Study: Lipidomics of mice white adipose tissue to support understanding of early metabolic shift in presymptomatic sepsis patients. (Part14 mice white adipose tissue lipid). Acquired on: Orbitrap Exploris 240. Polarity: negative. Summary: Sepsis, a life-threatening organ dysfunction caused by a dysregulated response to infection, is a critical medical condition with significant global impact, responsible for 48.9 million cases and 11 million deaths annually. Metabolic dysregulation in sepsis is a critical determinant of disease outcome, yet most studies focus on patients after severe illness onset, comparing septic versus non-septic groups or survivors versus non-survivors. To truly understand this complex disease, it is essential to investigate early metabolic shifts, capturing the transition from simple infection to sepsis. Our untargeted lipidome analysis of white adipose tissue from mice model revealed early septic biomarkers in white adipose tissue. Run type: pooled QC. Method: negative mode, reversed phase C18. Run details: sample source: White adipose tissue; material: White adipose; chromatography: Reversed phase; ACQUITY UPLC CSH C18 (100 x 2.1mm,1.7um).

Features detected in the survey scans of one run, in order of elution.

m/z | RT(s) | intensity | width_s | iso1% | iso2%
215.868 | 556 | 4.1e5 | 20 | - | -
221.842 | 556 | 3.7e5 | 62 | - | -
1048.013 | 559 | 3.7e5 | 8 | 69 | 60
1056.043 | 559 | 3.4e5 | 8 | 77 | 107
838.559 | 559 | 3.8e5 | 11 | 51 | -
1037.121 | 559 | 3.7e5 | 7 | 87 | 88
219.845 | 563 | 5.5e5 | 62 | - | -
256.955 | 567 | 4.8e5 | 70 | - | -
1199.120 | 567 | 3.1e5 | 8 | 103 | 98
1025.202 | 569 | 3.7e5 | 8 | - | -
699.516 | 569 | 7.8e5 | 11 | 26 | -
982.135 | 570 | 2.4e6 | 16 | - | -
878.215 | 570 | 7.6e5 | 11 | - | -
935.536 | 571 | 7.9e5 | 13 | - | -
1013.088 | 571 | 3.5e5 | 10 | - | -
698.513 | 571 | 1.6e6 | 12 | - | -
984.133 | 571 | 9.5e5 | 16 | 44 | 22
1101.251 | 571 | 4.0e5 | 8 | 104 | -
1131.133 | 571 | 3.7e5 | 10 | 113 | 96
371.066 | 572 | 3.9e5 | 14 | - | -
1014.088 | 572 | 3.8e5 | 6 | - | -
862.534 | 572 | 3.5e5 | 14 | - | -
991.166 | 573 | 2.6e6 | 12 | 87 | 46
981.137 | 573 | 2.1e6 | 16 | - | -
889.251 | 573 | 5.3e5 | 10 | 63 | -
795.550 | 573 | 5.0e5 | 12 | - | -
936.539 | 573 | 3.9e5 | 12 | - | -
821.566 | 573 | 3.7e5 | 14 | 58 | -
995.502 | 573 | 3.4e5 | 13 | 51 | -
796.547 | 573 | 4.5e5 | 12 | 40 | -
856.537 | 574 | 5.5e5 | 12 | 60 | -
1040.143 | 574 | 4.6e5 | 7 | - | -
888.537 | 574 | 3.8e5 | 12 | - | -
669.141 | 574 | 3.2e5 | 8 | 43 | -
872.562 | 575 | 2.9e6 | 13 | 47 | 15
202.079 | 575 | 2.2e6 | 13 | 10 | -
934.533 | 575 | 1.5e6 | 13 | - | -
745.116 | 575 | 1.1e6 | 8 | 75 | 65
507.121 | 575 | 9.1e5 | 12 | - | -
933.213 | 575 | 8.7e5 | 13 | 79 | 107
1004.217 | 575 | 5.5e5 | 12 | 96 | 91
1064.492 | 575 | 3.7e5 | 14 | 57 | -
1023.199 | 575 | 3.5e6 | 15 | 57 | -
990.165 | 575 | 3.4e6 | 12 | - | -
964.211 | 575 | 2.5e6 | 13 | 49 | -
953.122 | 575 | 1.3e6 | 10 | 95 | 92
655.068 | 575 | 1.3e6 | 9 | 53 | 49
794.547 | 575 | 1.1e6 | 12 | - | -
389.076 | 575 | 4.9e5 | 7 | 32 | -
953.506 | 575 | 4.0e5 | 12 | 70 | -
1009.552 | 575 | 3.1e5 | 14 | 60 | -
863.162 | 576 | 3.2e6 | 9 | 80 | 70
921.150 | 576 | 2.8e6 | 9 | - | -
922.151 | 576 | 2.6e6 | 9 | 84 | 51
461.116 | 576 | 2.1e6 | 12 | 42 | 27
667.141 | 576 | 8.5e5 | 8 | 53 | -
203.087 | 576 | 7.8e5 | 10 | - | -
1043.178 | 576 | 6.8e5 | 10 | 91 | 103
994.162 | 576 | 6.3e5 | 11 | - | -
875.145 | 577 | 2.0e6 | 9 | 79 | 72
946.182 | 577 | 1.5e6 | 14 | - | -
983.135 | 577 | 1.5e6 | 16 | - | -
1002.520 | 577 | 6.5e5 | 15 | 53 | -
940.549 | 577 | 5.8e5 | 15 | 66 | -
952.507 | 577 | 3.4e5 | 11 | - | -
1007.124 | 577 | 3.4e6 | 17 | 92 | -
984.224 | 577 | 1.3e6 | 10 | - | -
849.110 | 577 | 6.2e5 | 8 | 81 | 69
639.037 | 577 | 3.1e5 | 8 | 57 | -
980.133 | 578 | 2.6e6 | 16 | - | -
595.100 | 578 | 2.1e6 | 10 | 56 | 35
508.122 | 578 | 4.3e5 | 12 | - | -
801.126 | 579 | 2.3e6 | 10 | 78 | -
943.183 | 579 | 2.3e6 | 12 | 90 | 106
947.180 | 579 | 1.2e6 | 13 | 58 | -
981.226 | 579 | 2.3e6 | 10 | 97 | 95
1080.143 | 579 | 1.3e6 | 9 | 81 | 83
970.203 | 579 | 1.3e6 | 10 | 82 | 71
985.223 | 579 | 7.6e5 | 10 | 40 | 19
579.070 | 579 | 4.8e5 | 10 | - | -
1020.200 | 579 | 4.0e5 | 6 | - | -
521.082 | 579 | 3.6e5 | 10 | - | -
996.092 | 580 | 1.6e6 | 18 | 89 | 108
972.106 | 580 | 1.6e6 | 18 | 64 | 51
970.108 | 580 | 1.3e6 | 19 | 86 | -
977.172 | 580 | 1.1e6 | 16 | 88 | 81
962.079 | 580 | 3.2e5 | 8 | 53 | 64
1095.219 | 580 | 8.2e5 | 10 | 96 | 92
1011.122 | 580 | 5.5e5 | 18 | - | -
600.522 | 580 | 4.3e5 | 8 | 38 | -
1017.202 | 581 | 4.0e5 | 9 | 98 | -
1019.197 | 582 | 5.1e5 | 11 | - | -
1070.113 | 582 | 6.1e5 | 8 | 84 | -
1098.215 | 584 | 5.6e5 | 10 | - | -
1020.183 | 584 | 3.2e5 | 5 | - | -
599.500 | 586 | 6.7e5 | 8 | 30 | -
671.398 | 586 | 4.1e5 | 7 | 44 | 43
766.539 | 586 | 4.1e5 | 11 | 54 | -
572.481 | 586 | 9.2e5 | 9 | 39 | -
743.139 | 587 | 2.0e6 | 12 | 64 | 53
724.528 | 587 | 4.7e5 | 12 | 47 | -
681.427 | 587 | 3.5e5 | 8 | 46 | -
1257.996 | 587 | 3.4e5 | 10 | 73 | 63
1266.028 | 587 | 3.2e5 | 9 | 114 | -
789.144 | 588 | 7.0e5 | 11 | 71 | 57
650.497 | 588 | 5.0e5 | 7 | 41 | -
1247.103 | 588 | 4.1e5 | 9 | 106 | 98
1013.089 | 588 | 1.8e6 | 8 | 92 | 97
877.214 | 588 | 1.0e6 | 14 | - | -
966.203 | 588 | 5.8e5 | 23 | - | -
788.544 | 589 | 1.0e6 | 12 | 48 | -
445.084 | 589 | 4.5e5 | 25 | - | -
1033.090 | 589 | 3.7e5 | 26 | - | -
1132.133 | 589 | 3.3e5 | 13 | 93 | -
995.074 | 590 | 1.1e6 | 12 | - | -
1050.150 | 590 | 8.4e5 | 13 | 97 | 88
297.047 | 591 | 1.0e6 | 29 | - | -
593.122 | 592 | 1.4e6 | 14 | 61 | 34
1040.121 | 592 | 1.3e6 | 17 | 77 | 86
922.578 | 592 | 7.3e5 | 11 | 61 | -
1032.091 | 592 | 5.1e5 | 27 | - | -
984.549 | 592 | 4.5e5 | 11 | 62 | -
1066.074 | 592 | 3.8e5 | 16 | - | -
1031.093 | 592 | 3.4e5 | 25 | - | -
858.526 | 592 | 3.3e5 | 10 | 52 | -
1030.092 | 592 | 3.2e5 | 25 | - | -
1034.088 | 592 | 3.0e5 | 29 | 59 | -
1067.073 | 592 | 4.1e5 | 12 | 83 | -
857.599 | 592 | 3.3e5 | 10 | - | -
1037.120 | 593 | 1.1e6 | 12 | 93 | -
1059.041 | 593 | 8.2e5 | 12 | - | -
1051.010 | 593 | 4.8e5 | 12 | - | -
898.578 | 593 | 4.3e5 | 15 | 55 | -
963.119 | 593 | 1.8e6 | 10 | 86 | 73
992.073 | 593 | 1.6e6 | 10 | 86 | 76
1056.043 | 593 | 1.2e6 | 12 | 88 | 104
1008.105 | 593 | 3.7e5 | 9 | - | -
977.148 | 594 | 9.6e5 | 13 | 80 | -
982.044 | 595 | 1.3e6 | 11 | 85 | 104
1039.119 | 595 | 9.6e5 | 12 | - | -
1048.012 | 595 | 1.5e6 | 10 | 69 | 59
1046.014 | 595 | 1.1e6 | 10 | 81 | -
986.043 | 595 | 9.4e5 | 11 | 70 | 74
1060.040 | 595 | 5.4e5 | 12 | - | -
985.042 | 596 | 8.7e5 | 11 | - | -
1028.160 | 597 | 1.9e6 | 11 | 59 | 28
1063.134 | 597 | 4.6e5 | 9 | 71 | -
1139.154 | 598 | 7.8e5 | 9 | 85 | 92
1089.159 | 598 | 5.8e5 | 8 | 98 | 59
880.606 | 598 | 3.8e5 | 12 | 51 | 21
1160.054 | 598 | 3.1e5 | 11 | 104 | -
1162.054 | 599 | 4.3e5 | 10 | 80 | 66
1134.059 | 599 | 3.4e5 | 9 | 63 | -
1113.135 | 599 | 3.1e5 | 10 | 103 | 91
966.109 | 599 | 1.1e6 | 14 | 79 | 87
976.132 | 599 | 6.6e5 | 9 | - | -
1198.029 | 600 | 3.6e5 | 11 | 76 | 64
1061.137 | 600 | 3.4e5 | 7 | 101 | -
947.178 | 601 | 5.6e5 | 17 | 83 | 71
724.309 | 602 | 3.8e5 | 9 | 48 | -
958.070 | 603 | 4.4e5 | 10 | 65 | -
726.307 | 603 | 4.2e5 | 9 | 36 | 29
207.837 | 603 | 3.1e5 | 15 | - | -
242.943 | 604 | 3.6e5 | 20 | - | -
221.842 | 604 | 3.3e5 | 18 | - | -
219.845 | 605 | 5.1e5 | 18 | - | -
1097.198 | 606 | 1.8e6 | 9 | 93 | 87
1082.121 | 607 | 2.2e6 | 9 | 98 | 92
1053.166 | 607 | 1.0e6 | 13 | 89 | 90
1021.183 | 607 | 2.5e6 | 11 | 68 | 48
1019.182 | 607 | 1.9e6 | 10 | 89 | -
997.096 | 607 | 5.0e5 | 8 | - | -
1088.124 | 607 | 3.7e5 | 13 | - | -
999.092 | 607 | 3.6e5 | 7 | 59 | -
1046.200 | 608 | 9.8e5 | 9 | 87 | 76
1074.093 | 609 | 2.3e6 | 13 | 65 | 45
1072.094 | 609 | 2.1e6 | 14 | 88 | -
1006.120 | 609 | 8.8e5 | 7 | - | -
748.528 | 609 | 5.9e5 | 10 | 50 | 17
983.205 | 609 | 3.1e6 | 17 | 89 | 85
747.136 | 609 | 5.1e5 | 10 | - | -
1090.058 | 609 | 4.6e5 | 9 | - | -
1128.036 | 609 | 3.4e5 | 8 | 65 | 76
1137.065 | 610 | 5.7e5 | 9 | - | -
1091.060 | 610 | 5.5e5 | 9 | - | -
945.183 | 610 | 4.0e5 | 10 | 70 | -
943.185 | 610 | 3.7e5 | 10 | - | -
1092.057 | 611 | 7.5e5 | 11 | 94 | 75
1029.191 | 611 | 6.9e5 | 3 | - | -
944.186 | 611 | 3.7e5 | 10 | - | -
1030.188 | 611 | 8.5e5 | 5 | 70 | 43
1138.063 | 611 | 8.1e5 | 9 | 73 | 62
1077.091 | 611 | 6.0e5 | 13 | - | -
1007.167 | 612 | 2.2e6 | 10 | 86 | 80
1100.089 | 612 | 1.4e6 | 11 | 103 | 110
1136.063 | 612 | 5.4e5 | 10 | - | -
595.101 | 613 | 3.1e6 | 8 | 49 | 39
1001.172 | 613 | 9.7e5 | 10 | 92 | -
1079.189 | 613 | 9.4e5 | 10 | 82 | 79
1127.167 | 613 | 6.9e5 | 10 | 80 | 83
972.191 | 613 | 5.9e5 | 11 | 40 | 18
1111.124 | 613 | 5.7e5 | 10 | 91 | -
939.162 | 613 | 3.9e5 | 9 | 87 | 76
1055.091 | 613 | 3.6e5 | 8 | 69 | 100
808.102 | 613 | 3.6e5 | 9 | - | -
1095.055 | 613 | 3.5e5 | 8 | - | -
641.106 | 613 | 3.3e5 | 8 | 62 | 45
1003.170 | 613 | 1.1e6 | 10 | 67 | 62
966.564 | 613 | 4.5e5 | 15 | - | -
724.528 | 613 | 4.4e5 | 11 | 42 | -
729.108 | 613 | 3.2e5 | 8 | 54 | -
921.150 | 614 | 8.9e5 | 10 | 84 | -
924.148 | 614 | 3.4e5 | 9 | - | -
1036.117 | 614 | 2.1e6 | 9 | 91 | 93
1028.535 | 614 | 4.4e5 | 14 | 75 | -
1113.130 | 614 | 3.6e5 | 18 | - | -
1011.207 | 615 | 1.8e6 | 10 | - | -
806.104 | 615 | 1.6e6 | 10 | 53 | -
960.549 | 615 | 9.2e5 | 12 | 53 | 15
1110.122 | 615 | 6.6e5 | 9 | - | -
820.563 | 615 | 6.0e5 | 11 | 46 | 39
1015.197 | 616 | 4.1e5 | 13 | 51 | -
898.578 | 616 | 1.8e6 | 12 | 51 | 17
686.513 | 616 | 4.6e5 | 12 | - | -
847.581 | 616 | 3.2e5 | 12 | 41 | -
1187.134 | 618 | 4.0e5 | 10 | 105 | 93
1051.148 | 618 | 3.2e5 | 10 | - | -
935.111 | 620 | 1.4e6 | 10 | - | -
1063.136 | 620 | 7.3e5 | 9 | 70 | 61
256.955 | 620 | 4.7e5 | 44 | - | -
801.126 | 620 | 4.4e5 | 12 | 72 | -
784.511 | 620 | 4.0e5 | 12 | 45 | -
1139.154 | 620 | 1.1e6 | 8 | 99 | 89
1088.153 | 620 | 8.4e5 | 5 | 83 | 103
1062.139 | 620 | 6.8e5 | 8 | - | -
210.950 | 620 | 5.5e5 | 46 | - | -
235.926 | 620 | 4.4e5 | 133 | - | -
1198.029 | 620 | 3.5e5 | 10 | 84 | -
1162.059 | 620 | 3.1e5 | 7 | 95 | 80
1208.059 | 621 | 6.6e5 | 9 | 78 | 55
750.325 | 621 | 6.6e5 | 6 | 46 | 106
760.354 | 621 | 5.8e5 | 5 | 41 | 65
1061.139 | 621 | 5.7e5 | 9 | - | -
1206.060 | 621 | 5.3e5 | 9 | 91 | -
249.978 | 621 | 5.2e5 | 130 | - | -
1217.087 | 621 | 4.3e5 | 8 | 88 | -
1050.149 | 621 | 3.7e5 | 15 | - | -
1216.087 | 621 | 3.4e5 | 10 | - | -
679.496 | 622 | 5.1e5 | 8 | 37 | -
751.458 | 622 | 4.6e5 | 7 | 41 | -
936.111 | 623 | 1.7e6 | 8 | 84 | 74
946.134 | 623 | 4.0e5 | 5 | 62 | 56
917.186 | 624 | 9.8e5 | 5 | 78 | 65
926.081 | 624 | 4.5e5 | 5 | 79 | 102
1006.122 | 624 | 7.9e5 | 6 | 81 | 71
856.606 | 624 | 6.0e5 | 14 | 55 | -
997.078 | 625 | 6.6e5 | 11 | 91 | 49
903.152 | 625 | 3.3e5 | 5 | 52 | 73
1120.136 | 626 | 7.9e5 | 34 | - | -
944.185 | 626 | 4.2e5 | 7 | - | -
932.108 | 626 | 3.1e5 | 6 | 82 | 86
1124.170 | 626 | 2.7e6 | 37 | 104 | 90
1174.153 | 626 | 3.1e5 | 5 | - | -
996.081 | 627 | 7.1e5 | 10 | - | -
945.183 | 627 | 4.3e5 | 7 | - | -
1013.089 | 627 | 3.4e5 | 10 | - | -
995.077 | 627 | 5.7e5 | 8 | - | -
943.185 | 627 | 5.4e5 | 8 | - | -
461.116 | 628 | 3.5e6 | 9 | 39 | 21
889.196 | 628 | 1.2e6 | 10 | - | -
736.528 | 628 | 3.4e5 | 9 | - | -
1135.132 | 628 | 3.1e5 | 3 | - | -
729.107 | 629 | 2.1e6 | 9 | - | -
507.121 | 629 | 1.6e6 | 10 | 38 | 26
1100.214 | 629 | 1.3e6 | 25 | 31 | -
789.144 | 629 | 1.3e6 | 9 | 66 | 53
304.914 | 629 | 1.1e6 | 174 | - | -
671.099 | 629 | 5.9e5 | 16 | - | -
1145.087 | 629 | 5.8e5 | 42 | - | -
749.134 | 629 | 5.4e5 | 10 | - | -
1140.085 | 629 | 3.6e5 | 7 | - | -
1014.090 | 629 | 3.1e5 | 9 | - | -
890.198 | 629 | 1.2e6 | 8 | 89 | 48
1143.084 | 629 | 5.5e5 | 14 | - | -
1082.171 | 630 | 8.5e5 | 11 | - | -
440.888 | 630 | 3.3e5 | 6 | - | -
728.108 | 631 | 2.3e6 | 10 | - | -
1025.367 | 631 | 1.8e6 | 8 | - | -
748.135 | 631 | 1.4e6 | 9 | - | -
730.106 | 631 | 1.0e6 | 8 | 47 | -
673.098 | 631 | 5.0e5 | 7 | - | -
1164.122 | 631 | 4.7e5 | 25 | - | -
1054.248 | 631 | 2.4e6 | 11 | 63 | 28
1025.396 | 631 | 2.1e6 | 10 | 79 | -
1012.201 | 631 | 1.4e6 | 11 | - | -
805.195 | 631 | 8.5e5 | 10 | - | -
1025.436 | 631 | 8.1e5 | 10 | - | -
1072.155 | 631 | 7.4e5 | 7 | - | -
1069.144 | 631 | 7.2e5 | 14 | - | -
1014.200 | 631 | 7.0e5 | 25 | - | -
1142.083 | 631 | 6.8e5 | 28 | - | -
1144.083 | 631 | 5.8e5 | 12 | - | -
672.100 | 631 | 5.0e5 | 10 | - | -
226.025 | 631 | 4.8e5 | 10 | - | -
313.102 | 631 | 4.4e5 | 10 | - | -
1046.239 | 632 | 1.9e6 | 11 | 50 | 23
1111.105 | 632 | 6.4e5 | 30 | - | -
1146.091 | 632 | 6.2e5 | 10 | - | -
1167.120 | 632 | 5.3e5 | 12 | - | -
1060.231 | 632 | 4.6e5 | 12 | - | -
201.071 | 632 | 4.5e5 | 12 | - | -
653.086 | 632 | 3.2e5 | 5 | - | -
203.087 | 633 | 2.2e6 | 11 | - | -
298.047 | 633 | 2.2e6 | 10 | - | -
299.043 | 633 | 1.4e6 | 11 | 17 | -
1050.252 | 633 | 9.6e5 | 11 | - | -
203.074 | 633 | 9.1e5 | 10 | - | -
1044.174 | 633 | 7.3e5 | 13 | - | -
1131.128 | 633 | 6.5e5 | 17 | 84 | 74
1152.132 | 633 | 5.9e5 | 11 | 114 | 70
655.159 | 633 | 4.7e5 | 10 | - | -
743.183 | 633 | 3.7e5 | 6 | - | -
1156.133 | 633 | 3.4e5 | 13 | - | -
1099.214 | 633 | 2.3e6 | 27 | - | -
803.196 | 633 | 1.2e6 | 12 | 75 | -
317.072 | 633 | 7.2e5 | 8 | - | -
256.568 | 633 | 6.1e5 | 8 | - | -
256.817 | 633 | 5.8e5 | 9 | - | -
769.549 | 633 | 5.0e5 | 11 | - | -
257.067 | 633 | 4.6e5 | 10 | - | -
1046.174 | 633 | 4.0e5 | 10 | - | -
897.500 | 633 | 3.9e5 | 10 | - | -
1236.146 | 633 | 3.1e5 | 8 | - | -
1093.239 | 634 | 2.7e6 | 11 | 91 | -
1166.120 | 634 | 7.8e5 | 8 | - | -
835.529 | 634 | 6.7e5 | 11 | - | -
1029.103 | 634 | 5.4e5 | 6 | - | -
789.612 | 634 | 4.5e5 | 7 | - | -
1108.175 | 634 | 4.5e5 | 10 | - | -
1145.199 | 634 | 4.1e5 | 15 | - | -
1168.118 | 634 | 3.9e5 | 8 | - | -
315.057 | 634 | 3.8e5 | 12 | - | -
806.195 | 634 | 3.6e5 | 13 | - | -
1023.207 | 634 | 3.6e5 | 17 | - | -
1062.231 | 634 | 3.2e5 | 10 | - | -
1043.173 | 635 | 9.6e5 | 10 | - | -
1070.145 | 635 | 9.2e5 | 9 | 99 | -
1121.135 | 635 | 8.6e5 | 8 | 75 | 90
731.176 | 635 | 7.4e5 | 10 | - | -
1059.232 | 635 | 6.6e5 | 10 | - | -
256.318 | 635 | 6.5e5 | 10 | - | -
1165.122 | 635 | 6.3e5 | 13 | - | -
1155.130 | 635 | 5.7e5 | 9 | - | -
1025.031 | 635 | 5.3e5 | 6 | - | -
964.483 | 635 | 4.6e5 | 8 | 75 | -
391.091 | 635 | 4.3e5 | 10 | - | -
243.053 | 635 | 4.0e5 | 8 | - | -
1045.171 | 635 | 5.9e5 | 15 | - | -
1151.132 | 635 | 4.7e5 | 8 | - | -
227.493 | 635 | 4.5e5 | 13 | - | -
1129.129 | 635 | 3.5e5 | 5 | - | -
834.526 | 636 | 1.1e6 | 11 | - | -
729.177 | 636 | 1.0e6 | 19 | - | -
951.143 | 636 | 9.1e5 | 12 | - | -
1061.230 | 636 | 4.2e5 | 14 | - | -
767.497 | 636 | 3.3e5 | 4 | - | -
810.526 | 636 | 3.1e5 | 8 | - | -
1028.142 | 637 | 1.4e6 | 6 | - | -
1080.172 | 637 | 1.4e6 | 10 | 73 | -
952.144 | 637 | 1.1e6 | 10 | - | -
1079.171 | 637 | 1.0e6 | 14 | - | -
1034.246 | 637 | 8.1e5 | 12 | - | -
1083.170 | 637 | 5.2e5 | 16 | - | -
1137.247 | 637 | 5.2e5 | 11 | 72 | 81
902.513 | 637 | 3.6e5 | 10 | - | -
954.230 | 637 | 3.6e5 | 25 | - | -
951.233 | 637 | 8.3e5 | 16 | 86 | -
818.590 | 637 | 6.3e5 | 14 | 55 | -
1072.158 | 637 | 4.6e5 | 9 | - | -
937.110 | 637 | 3.2e5 | 8 | - | -
743.542 | 638 | 1.4e6 | 11 | - | -
505.051 | 638 | 3.1e5 | 7 | - | -
953.230 | 639 | 5.6e5 | 35 | - | -
730.178 | 639 | 5.3e5 | 23 | - | -
742.539 | 640 | 2.7e6 | 13 | - | -
641.107 | 640 | 1.5e6 | 9 | 65 | 47
1030.167 | 640 | 7.0e5 | 16 | - | -
1141.084 | 640 | 3.5e5 | 5 | - | -
801.126 | 640 | 6.7e5 | 10 | 81 | -
891.177 | 640 | 6.3e5 | 10 | - | -
892.177 | 640 | 6.0e5 | 9 | - | -
1174.152 | 640 | 3.3e5 | 12 | - | -
1090.124 | 640 | 3.2e5 | 11 | - | -
1125.172 | 642 | 2.6e6 | 27 | - | -
806.103 | 643 | 6.7e5 | 10 | - | -
1176.167 | 643 | 5.4e5 | 22 | - | -
943.185 | 643 | 3.1e5 | 7 | 81 | 99
1011.200 | 644 | 2.4e6 | 10 | 97 | 88
792.553 | 644 | 6.1e5 | 10 | 68 | 18
1104.111 | 645 | 3.3e6 | 31 | 97 | -
